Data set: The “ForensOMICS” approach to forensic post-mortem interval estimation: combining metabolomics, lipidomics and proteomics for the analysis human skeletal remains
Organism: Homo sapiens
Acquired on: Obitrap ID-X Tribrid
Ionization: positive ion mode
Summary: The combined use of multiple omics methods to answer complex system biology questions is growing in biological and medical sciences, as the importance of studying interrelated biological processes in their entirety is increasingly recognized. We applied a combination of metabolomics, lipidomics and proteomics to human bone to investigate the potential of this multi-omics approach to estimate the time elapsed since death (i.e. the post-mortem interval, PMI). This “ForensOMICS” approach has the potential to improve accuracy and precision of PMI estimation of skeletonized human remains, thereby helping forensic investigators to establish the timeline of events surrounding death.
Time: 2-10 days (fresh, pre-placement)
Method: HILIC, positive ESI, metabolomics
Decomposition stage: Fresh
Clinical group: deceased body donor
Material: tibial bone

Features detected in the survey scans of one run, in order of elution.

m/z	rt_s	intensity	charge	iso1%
134.1170	386	4.7e4	-	-
612.0545	386	4.4e4	-	-
581.7009	387	2.7e5	1	13
173.4588	387	1.9e5	-	-
464.2984	387	9.7e4	-	-
712.3281	387	8.7e4	1	32
199.1183	387	8.4e4	-	-
611.7204	387	8.3e4	-	-
357.1761	387	5.1e4	-	-
539.7167	387	5.1e4	-	-
492.3756	387	4.5e4	-	-
214.1179	387	4.1e4	-	-
354.1764	388	5.4e4	-	-
841.5212	388	1.5e5	-	-
328.1605	388	1.1e5	-	-
710.4467	388	8.1e4	-	-
753.9711	389	1.6e5	-	-
350.1427	389	7.3e4	-	-
311.1340	389	7.0e4	-	-
260.1345	389	4.9e4	-	-
134.0708	391	7.6e4	-	-
626.3957	391	7.4e4	-	-
143.0810	391	6.1e4	-	-
187.1183	391	5.0e4	-	-
298.1389	391	4.1e4	-	-
625.7270	392	1.1e5	-	-
515.2098	392	9.9e4	1	36
254.1601	392	4.2e4	-	-
106.0859	392	3.9e4	-	-
169.1078	393	6.5e4	-	-
168.1126	393	5.8e4	-	-
152.0926	394	1.2e5	-	-
440.2134	394	4.0e4	-	-
229.1539	394	2.9e5	1	16
597.0451	394	9.4e4	3	58
655.0778	394	8.8e4	-	-
640.7369	394	8.6e4	-	-
508.3243	395	2.7e5	-	-
341.1812	395	8.4e4	-	-
651.1194	395	4.7e4	-	-
160.1327	396	4.9e4	-	-
493.9836	397	2.5e5	-	-
797.4955	397	2.3e5	1	54
626.0616	397	2.2e5	-	-
582.0355	397	2.2e5	3	55
508.6587	397	1.9e5	3	54
596.3763	397	1.9e5	3	136
173.4592	397	1.9e5	-	-
611.3861	397	1.8e5	-	-
696.4357	397	1.7e5	-	-
820.0101	397	1.7e5	-	-
523.6683	397	1.4e5	-	-
156.0762	397	1.3e5	-	-
567.6944	397	1.3e5	-	-
655.4124	397	1.2e5	-	-
568.3983	397	1.2e5	-	-
467.3001	397	1.2e5	-	-
740.4619	397	1.2e5	-	-
192.1376	397	1.2e5	-	-
640.4022	397	1.0e5	-	-
401.2613	397	1.0e5	-	-
907.5613	397	9.5e4	1	40
885.5471	397	9.3e4	2	105
386.2030	397	8.1e4	-	-
139.1225	397	7.6e4	-	-
929.5740	397	6.8e4	-	-
215.1495	397	6.6e4	-	-
655.7464	397	6.3e4	-	-
784.4877	397	6.3e4	-	-
669.7533	397	6.0e4	-	-
828.5135	397	5.6e4	-	-
385.3785	397	5.4e4	-	-
776.9874	397	5.3e4	-	-
602.9427	397	5.3e4	-	-
142.0970	397	5.2e4	-	-
268.1283	397	5.0e4	-	-
398.2029	397	4.8e4	-	-
343.1606	397	4.8e4	-	-
670.4218	397	4.7e4	-	-
717.5213	397	4.6e4	-	-
474.2897	397	4.5e4	-	-
518.3156	397	4.2e4	-	-
134.1171	399	8.0e4	-	-
254.0530	399	4.5e4	-	-
261.1549	400	1.2e5	-	-
128.0814	400	9.8e4	-	-
171.0759	400	8.9e4	-	-
189.1227	400	6.2e4	-	-
198.0867	401	7.7e4	-	-
114.0545	401	5.0e4	-	-
142.0494	401	4.9e4	-	-
140.0813	402	6.1e4	-	-
314.1812	402	1.5e5	-	-
168.1126	402	4.7e4	-	-
173.4593	403	2.2e5	-	-
428.2131	403	9.6e4	-	-
302.1813	404	4.9e4	-	-
127.0974	405	1.1e5	-	-
139.0973	405	7.0e4	-	-
173.1279	405	2.5e5	1	7
118.0970	405	1.0e5	-	-
179.1173	405	4.8e4	-	-
245.1600	406	7.1e4	-	-
344.1445	406	6.0e4	-	-
398.2028	407	7.6e4	-	-
144.1014	407	5.1e4	-	-
571.2469	407	7.5e4	-	-
114.0657	408	2.5e5	-	-
160.1075	409	2.1e5	-	-
537.1915	409	7.6e4	-	-
734.3099	409	6.0e4	-	-
379.2485	409	5.5e4	-	-
201.1591	409	5.5e4	-	-
227.1745	409	4.8e4	-	-
612.0549	409	4.7e4	-	-
279.9246	409	4.2e4	-	-
515.2098	410	2.7e5	1	26
144.9816	410	2.6e5	-	-
151.0861	410	2.0e5	-	-
131.1619	410	8.5e4	-	-
126.0657	410	8.0e4	-	-
513.2682	410	4.9e4	-	-
929.5732	410	4.8e4	-	-
880.6124	410	4.6e4	-	-
445.7890	410	4.3e4	-	-
945.6483	410	4.1e4	-	-
118.0858	410	1.6e5	-	-
538.2857	410	1.3e5	1	30
695.5082	410	5.3e4	-	-
636.4441	410	4.5e4	-	-
509.3273	411	4.2e4	-	-
712.5059	412	9.2e4	-	-
272.1232	412	5.8e4	-	-
172.1327	412	5.2e4	-	-
612.4258	412	4.6e4	-	-
423.7763	412	4.5e4	-	-
173.4617	412	1.6e5	-	-
126.0910	412	4.7e4	-	-
866.0958	412	4.6e4	-	-
902.6255	412	4.1e4	-	-
127.0722	414	2.1e5	-	-
214.1544	414	1.7e5	-	-
412.2184	414	6.2e4	-	-
717.5212	414	5.2e4	-	-
651.4821	414	4.6e4	-	-
155.0810	414	4.6e4	-	-
739.5346	414	4.4e4	2	87
258.1916	414	4.4e4	-	-
613.3294	414	4.2e4	-	-
655.0784	414	4.2e4	-	-
607.4563	414	4.0e4	-	-
284.2059	414	7.1e4	-	-
583.4083	414	5.5e4	-	-
313.1496	414	5.1e4	-	-
722.5076	414	4.5e4	-	-
805.5721	414	4.3e4	-	-
358.2070	414	4.2e4	-	-
157.1079	415	1.2e5	-	-
140.9588	418	4.7e4	-	-
288.1658	418	1.4e5	-	-
145.0966	419	2.4e5	-	-
203.1020	419	1.5e5	-	-
399.1982	419	6.8e4	-	-
629.4689	419	5.5e4	-	-
327.1654	419	4.6e4	-	-
382.1721	419	4.2e4	-	-
713.0077	419	4.1e4	-	-
483.2552	420	5.0e4	-	-
262.1642	421	4.4e4	-	-
190.1432	421	1.1e5	-	-
132.1127	422	1.2e5	-	-
155.0810	422	5.3e4	-	-
454.2290	422	3.9e4	-	-
178.1432	422	2.2e5	1	10
146.1171	422	1.4e5	-	-
173.4598	422	1.3e5	-	-
214.1292	422	4.0e4	-	-
197.1391	423	1.0e5	-	-
312.1545	423	6.9e4	-	-
525.2654	424	4.5e4	-	-
144.0763	425	5.9e4	-	-
331.1684	425	5.9e4	-	-
513.8220	425	4.3e4	-	-
141.9581	426	1.3e5	-	-
583.3219	426	4.0e4	-	-
171.1235	427	6.0e4	-	-
145.0966	428	2.6e5	-	-
127.0861	428	7.8e4	-	-
226.1542	428	6.7e4	-	-
138.0545	428	5.5e4	-	-
329.2286	428	5.1e4	-	-
512.8208	429	2.7e5	-	-
587.7374	429	8.6e4	-	-
487.8098	429	6.1e4	-	-
383.1921	429	5.6e4	-	-
184.9849	430	2.6e5	-	-
470.8105	430	2.6e5	1	16
570.7110	430	2.2e5	-	-
118.0858	430	2.1e5	-	-
469.7991	430	2.0e5	-	-
